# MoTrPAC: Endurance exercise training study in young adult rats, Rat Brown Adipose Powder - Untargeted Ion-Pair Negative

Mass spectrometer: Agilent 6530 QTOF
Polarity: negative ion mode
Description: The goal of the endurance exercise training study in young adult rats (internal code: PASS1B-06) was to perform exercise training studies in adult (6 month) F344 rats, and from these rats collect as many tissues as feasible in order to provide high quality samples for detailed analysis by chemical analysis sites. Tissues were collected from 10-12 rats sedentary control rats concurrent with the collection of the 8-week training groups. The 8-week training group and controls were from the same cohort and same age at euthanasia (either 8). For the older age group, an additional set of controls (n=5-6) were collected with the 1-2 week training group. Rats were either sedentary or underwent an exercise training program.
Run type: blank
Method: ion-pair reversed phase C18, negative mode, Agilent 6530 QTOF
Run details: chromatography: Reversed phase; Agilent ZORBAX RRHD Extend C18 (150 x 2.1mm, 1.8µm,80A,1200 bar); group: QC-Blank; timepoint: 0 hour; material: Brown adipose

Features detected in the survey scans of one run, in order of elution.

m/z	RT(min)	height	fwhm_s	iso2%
880.946	2.27	1.3e3	6	-
531.913	2.27	1.2e3	15	-
318.975	2.28	3.8e3	90	-
644.990	2.28	2.9e3	33	-
798.946	2.28	1.7e3	12	-
733.931	2.28	1.6e3	60	-
736.915	2.28	1.5e3	5	-
472.968	2.28	1.5e3	25	-
790.942	2.28	1.3e3	7	-
896.933	2.30	1.6e3	4	-
660.937	2.30	1.6e3	9	-
596.946	2.30	1.5e3	5	-
520.956	2.30	1.4e3	9	-
730.843	2.30	1.4e3	7	-
617.921	2.30	1.4e3	9	-
483.978	2.30	1.3e3	17	-
496.934	2.30	1.3e3	15	-
955.967	2.30	1.3e3	20	-
630.862	2.30	1.2e3	7	-
604.972	2.30	1.2e3	5	-
776.910	2.32	1.4e3	6	-
654.837	2.32	1.4e3	6	-
531.984	2.33	1.9e3	21	-
530.911	2.33	1.5e3	8	-
675.948	2.33	1.4e3	8	-
231.979	2.33	1.4e3	14	-
450.087	2.33	1.3e3	9	-
434.015	2.35	3.1e3	11	-
455.996	2.35	3.0e3	13	-
114.935	2.35	2.4e3	26	-
676.048	2.35	2.2e3	23	-
649.926	2.35	1.6e3	13	-
642.075	2.35	1.5e3	7	-
622.110	2.37	3.7e3	21	-
576.075	2.37	3.2e3	20	-
512.041	2.37	3.2e3	11	-
588.027	2.37	3.2e3	11	55
314.065	2.37	2.7e3	8	-
551.951	2.37	2.6e3	24	-
494.072	2.37	2.6e3	22	-
688.000	2.37	2.6e3	11	-
549.954	2.37	2.4e3	12	-
537.999	2.37	2.4e3	22	-
293.093	2.37	2.4e3	9	-
710.048	2.37	2.2e3	11	-
393.966	2.37	2.1e3	35	-
467.952	2.37	2.1e3	14	-
375.096	2.37	2.1e3	21	-
692.010	2.37	1.8e3	19	-
529.177	2.37	1.8e3	7	-
694.011	2.37	1.8e3	20	-
547.150	2.37	1.7e3	6	-
628.037	2.37	1.6e3	23	-
713.965	2.37	1.5e3	17	-
699.202	2.37	1.3e3	5	-
678.043	2.37	1.3e3	7	-
664.107	2.37	1.2e3	8	-
295.204	2.38	3.8e3	7	-
396.068	2.38	3.6e3	10	-
391.966	2.38	3.2e3	9	-
500.091	2.38	3.2e3	14	-
629.154	2.38	3.1e3	7	-
617.199	2.38	3.1e3	8	-
473.968	2.38	3.0e3	9	-
373.993	2.38	2.9e3	13	-
276.025	2.38	2.6e3	7	-
792.053	2.38	2.5e3	20	-
418.087	2.38	2.5e3	13	-
252.049	2.38	2.5e3	8	-
146.966	2.38	2.5e3	15	-
711.156	2.38	2.3e3	8	-
633.060	2.38	2.3e3	9	-
654.030	2.38	2.1e3	5	-
472.057	2.38	2.0e3	15	-
389.162	2.38	2.0e3	6	-
612.290	2.38	2.0e3	5	-
734.048	2.38	1.9e3	17	-
689.998	2.38	1.9e3	10	-
530.287	2.38	1.9e3	5	-
506.024	2.38	1.9e3	18	-
740.080	2.38	1.9e3	17	-
615.092	2.38	1.9e3	6	-
555.166	2.38	1.7e3	5	-
473.162	2.38	1.6e3	5	-
810.025	2.38	1.6e3	8	-
982.991	2.38	1.6e3	18	-
539.101	2.38	1.5e3	6	-
747.124	2.38	1.5e3	6	-
607.007	2.38	1.5e3	6	-
758.053	2.38	1.5e3	10	-
577.184	2.38	1.5e3	5	-
717.173	2.38	1.5e3	6	-
869.146	2.38	1.4e3	5	-
607.994	2.38	1.4e3	20	-
736.035	2.38	1.4e3	8	-
430.038	2.38	1.4e3	7	-
365.921	2.38	1.3e3	21	-
553.959	2.38	1.3e3	16	-
774.013	2.38	1.2e3	8	-
352.011	2.40	3.3e3	10	-
635.172	2.40	2.9e3	8	-
429.104	2.40	2.7e3	5	-
377.208	2.40	2.6e3	6	-
658.078	2.40	2.6e3	18	-
611.182	2.40	2.4e3	6	-
511.109	2.40	2.4e3	8	-
551.056	2.40	2.3e3	8	-
793.160	2.40	2.2e3	7	-
459.209	2.40	2.1e3	6	-
570.044	2.40	2.0e3	12	-
752.033	2.40	1.9e3	18	-
529.080	2.40	1.9e3	4	-
472.053	2.40	1.9e3	7	-
555.972	2.40	1.9e3	17	-
534.193	2.40	1.8e3	6	-
567.923	2.40	1.8e3	9	-
692.077	2.40	1.8e3	7	-
452.189	2.40	1.8e3	5	-
533.087	2.40	1.7e3	8	-
769.998	2.40	1.6e3	21	-
541.214	2.40	1.6e3	5	-
787.973	2.40	1.6e3	12	-
631.153	2.40	1.6e3	5	-
475.070	2.40	1.6e3	11	-
672.026	2.40	1.5e3	8	-
217.107	2.40	1.5e3	5	-
631.058	2.40	1.5e3	8	-
653.169	2.40	1.5e3	5	-
771.993	2.40	1.5e3	5	-
610.015	2.40	1.5e3	7	-
791.050	2.40	1.4e3	6	-
717.068	2.40	1.4e3	6	-
473.067	2.40	1.4e3	8	-
606.001	2.40	1.3e3	14	-
669.021	2.40	1.2e3	5	-
659.187	2.40	1.2e3	4	-
573.969	2.40	1.2e3	15	-
464.119	2.42	3.7e3	11	-
117.929	2.42	3.6e3	63	-
594.046	2.42	3.3e3	13	-
670.030	2.42	3.1e3	11	-
652.047	2.42	3.1e3	16	-
582.095	2.42	2.4e3	12	-
640.080	2.42	2.3e3	21	-
693.184	2.42	2.2e3	7	-
709.043	2.42	2.1e3	5	-
309.962	2.42	1.9e3	17	-
596.042	2.42	1.9e3	18	-
613.987	2.42	1.8e3	21	-
116.972	2.42	1.8e3	77	-
705.978	2.42	1.8e3	6	-
665.121	2.42	1.7e3	6	-
451.085	2.42	1.6e3	10	-
533.982	2.42	1.3e3	14	-
631.958	2.43	2.5e3	23	-
436.073	2.43	2.2e3	47	-
546.124	2.43	1.7e3	10	-
718.063	2.43	1.7e3	21	-
591.040	2.43	1.5e3	7	-
627.018	2.45	2.9e3	20	-
612.012	2.45	1.7e3	7	-
636.886	2.45	1.6e3	7	-
651.928	2.45	1.5e3	28	-
750.908	2.45	1.5e3	28	-
624.975	2.45	1.3e3	8	-
416.937	2.47	1.8e3	24	-
721.975	2.47	1.6e3	16	-
492.830	2.47	1.3e3	14	-
199.851	2.48	2.0e3	36	-
714.889	2.48	2.0e3	9	-
474.857	2.48	1.8e3	31	-
790.881	2.48	1.8e3	9	-
556.868	2.48	1.7e3	15	-
660.944	2.48	1.7e3	12	-
478.977	2.48	1.7e3	8	-
838.950	2.48	1.7e3	6	-
735.930	2.48	1.3e3	15	-
659.938	2.48	1.2e3	9	-
698.926	2.50	3.0e3	8	-
652.924	2.50	2.8e3	67	-
176.988	2.50	2.2e3	13	-
469.028	2.50	2.0e3	20	-
709.020	2.50	1.4e3	16	-
568.931	2.50	1.3e3	20	-
477.976	2.50	1.3e3	6	-
484.976	2.50	1.2e3	8	-
593.954	2.52	2.3e3	14	-
716.888	2.52	2.0e3	18	-
600.958	2.52	2.0e3	32	-
468.886	2.52	1.9e3	34	-
700.922	2.52	1.6e3	19	-
520.960	2.52	1.4e3	19	-
496.936	2.52	1.4e3	7	-
672.934	2.52	1.3e3	25	-
758.933	2.52	1.2e3	5	-
703.004	2.53	3.5e3	17	-
472.864	2.53	3.0e3	39	-
435.963	2.53	2.8e3	42	-
738.951	2.53	2.4e3	26	-
690.911	2.53	2.2e3	17	-
687.910	2.53	2.0e3	20	-
517.960	2.53	1.9e3	39	-
596.951	2.53	1.7e3	31	-
792.889	2.53	1.6e3	17	-
675.953	2.53	1.6e3	33	-
611.925	2.53	1.6e3	12	-
438.968	2.53	1.6e3	32	-
642.963	2.53	1.5e3	13	-
402.974	2.53	1.3e3	11	-
610.906	2.55	2.8e3	54	-
428.932	2.55	2.6e3	7	-
710.879	2.55	2.2e3	17	-
612.906	2.55	2.2e3	33	-
514.948	2.55	2.1e3	8	-
530.907	2.55	1.7e3	25	-
173.013	2.55	1.6e3	32	-
570.921	2.55	1.6e3	36	-
794.877	2.55	1.6e3	16	-
878.962	2.55	1.4e3	24	-
546.017	2.55	1.4e3	16	-
754.832	2.55	1.2e3	8	-
583.852	2.55	1.2e3	9	-
368.919	2.57	3.4e3	88	-
698.935	2.57	3.0e3	39	-
696.986	2.57	2.3e3	26	-
798.939	2.57	2.2e3	14	-
622.974	2.57	1.9e3	17	-
432.947	2.57	1.7e3	20	-
538.929	2.57	1.7e3	22	-
762.962	2.57	1.6e3	33	-
636.966	2.57	1.6e3	6	-
654.838	2.57	1.5e3	20	-
678.950	2.57	1.4e3	22	-
718.874	2.57	1.4e3	8	-
854.912	2.57	1.3e3	13	-
535.921	2.57	1.3e3	17	-
505.870	2.57	1.2e3	15	-
822.941	2.57	1.2e3	12	-
347.011	2.57	1.2e3	33	-
511.950	2.58	3.2e3	35	-
490.832	2.58	2.3e3	47	-
636.877	2.58	2.2e3	29	-
536.908	2.58	2.2e3	36	-
533.923	2.58	2.2e3	7	-
560.969	2.58	2.0e3	23	-
630.872	2.58	1.8e3	27	-
802.977	2.58	1.6e3	8	-
622.002	2.58	1.6e3	20	-
559.965	2.58	1.5e3	17	-
580.932	2.58	1.5e3	7	-
605.908	2.58	1.3e3	31	-
858.911	2.58	1.3e3	14	-
657.951	2.58	1.2e3	10	-
611.918	2.60	1.8e3	24	-
300.010	2.60	1.7e3	35	-
477.967	2.60	1.7e3	11	-
648.827	2.60	1.6e3	9	-
613.918	2.60	1.5e3	21	-
676.941	2.60	1.5e3	20	-
218.854	2.60	1.4e3	8	-
856.921	2.60	1.4e3	32	-
769.904	2.60	1.4e3	16	-
669.004	2.60	1.4e3	27	-
629.871	2.60	1.3e3	7	-
374.892	2.60	1.3e3	35	-
396.875	2.62	3.5e3	25	-
634.943	2.62	2.0e3	16	-
372.887	2.62	2.0e3	24	-
232.976	2.62	1.7e3	34	-
776.909	2.62	1.6e3	13	-
714.874	2.62	1.6e3	14	-
712.874	2.62	1.5e3	33	-
599.961	2.62	1.4e3	38	-
607.902	2.62	1.3e3	16	-
572.941	2.62	1.3e3	20	-
390.859	2.63	3.0e3	33	-
454.896	2.63	2.4e3	7	-
756.945	2.63	2.4e3	29	-
436.949	2.63	2.2e3	39	-
774.921	2.63	2.1e3	26	-
682.955	2.63	2.0e3	20	-
693.919	2.63	1.6e3	24	-
560.880	2.63	1.4e3	20	-
554.967	2.63	1.4e3	38	-
540.924	2.63	1.4e3	8	-
513.948	2.63	1.4e3	25	-
796.892	2.63	1.3e3	9	-
812.843	2.63	1.2e3	13	-
689.906	2.63	1.2e3	25	-
920.950	2.63	1.2e3	8	-
429.948	2.65	2.9e3	39	-
572.838	2.65	2.5e3	70	-
528.904	2.65	2.1e3	28	-
514.952	2.65	2.1e3	15	-
456.929	2.65	1.9e3	33	-
694.907	2.65	1.7e3	24	-
159.940	2.65	1.6e3	40	-
386.882	2.65	1.6e3	8	-
672.842	2.65	1.6e3	16	-
604.973	2.65	1.5e3	29	-
638.881	2.65	1.5e3	31	-
526.908	2.65	1.5e3	8	-
838.947	2.65	1.4e3	14	-
472.967	2.65	1.4e3	17	-
595.945	2.65	1.4e3	9	-
258.991	2.65	1.3e3	30	-
581.988	2.65	1.2e3	19	-
898.915	2.65	1.2e3	15	-
519.952	2.65	1.2e3	11	-
529.921	2.67	2.7e3	30	-
370.917	2.67	2.1e3	26	-
740.941	2.67	1.9e3	6	-
478.975	2.67	1.8e3	10	-
431.943	2.67	1.7e3	26	-
575.946	2.67	1.6e3	13	-
540.928	2.67	1.6e3	16	-
728.840	2.67	1.4e3	10	-
617.927	2.67	1.3e3	11	-
704.966	2.67	1.2e3	27	-
657.940	2.67	1.2e3	5	-
492.948	2.68	3.6e3	29	-
372.900	2.68	1.6e3	13	-
580.934	2.68	1.6e3	5	-
316.868	2.68	1.4e3	9	-
587.937	2.68	1.3e3	17	-
656.835	2.68	1.2e3	14	-
672.943	2.68	1.2e3	20	-
618.916	2.70	2.0e3	39	-
802.977	2.70	1.5e3	11	-
636.954	2.70	1.4e3	6	-
525.901	2.70	1.3e3	16	-
790.879	2.70	1.3e3	14	-
804.966	2.70	1.3e3	15	-
834.887	2.70	1.2e3	11	-
600.952	2.72	2.4e3	31	-
460.914	2.72	1.7e3	7	-
546.874	2.72	1.5e3	9	-
560.960	2.72	1.4e3	5	-
238.970	2.72	1.4e3	39	-
531.916	2.72	1.4e3	18	-
483.980	2.72	1.2e3	20	-
449.915	2.72	1.2e3	18	-
555.873	2.72	1.2e3	8	-
502.894	2.72	1.2e3	25	-
432.953	2.73	1.8e3	16	-
629.873	2.73	1.2e3	14	-
772.921	2.75	1.3e3	5	-
662.929	2.77	1.2e3	25	-
572.844	2.78	2.1e3	8	-
496.927	2.78	1.5e3	13	-
446.902	2.78	1.3e3	21	-
234.865	2.80	1.8e3	43	-
556.877	2.80	1.4e3	4	-
611.922	2.80	1.3e3	12	-
736.838	2.80	1.2e3	8	-
61.989	2.80	1.2e3	18	-
454.902	2.82	2.0e3	19	-
522.971	2.82	1.9e3	27	-
512.935	2.82	1.6e3	15	-
740.938	2.82	1.3e3	8	-
736.895	2.82	1.3e3	6	-
596.858	2.82	1.2e3	11	-
772.914	2.82	1.2e3	12	-
816.921	2.83	1.5e3	11	-
334.976	2.85	2.4e3	34	-
540.972	2.85	1.8e3	14	-
716.938	2.85	1.7e3	10	-
708.873	2.85	1.5e3	6	-
617.916	2.85	1.3e3	25	-
730.841	2.85	1.3e3	10	-
716.881	2.85	1.3e3	7	-
622.973	2.85	1.2e3	17	-
440.968	2.87	2.6e3	32	-
658.932	2.87	2.3e3	4	-
358.962	2.87	1.4e3	11	-
210.922	2.87	1.3e3	15	-
480.878	2.87	1.3e3	10	-
660.947	2.88	1.5e3	11	-
552.883	2.90	2.2e3	50	-
572.836	2.90	1.9e3	15	-
734.923	2.90	1.8e3	9	-
575.949	2.90	1.3e3	17	-
454.893	2.90	1.2e3	8	-
522.965	2.92	1.7e3	15	-
574.834	2.93	1.4e3	9	-
212.917	2.93	1.3e3	6	-
774.914	2.93	1.3e3	5	-
411.039	2.97	1.6e3	9	-
460.911	2.97	1.5e3	28	-
491.010	2.97	1.5e3	11	-
584.970	2.97	1.3e3	9	-
580.929	2.97	1.2e3	9	-
369.052	2.98	3.8e3	11	-
566.991	2.98	1.6e3	11	-
640.961	2.98	1.6e3	13	-
493.042	2.98	1.2e3	9	-
287.050	3.00	3.4e3	13	-
327.004	3.00	3.1e3	12	-
409.006	3.00	2.3e3	8	-
451.056	3.00	2.1e3	11	-
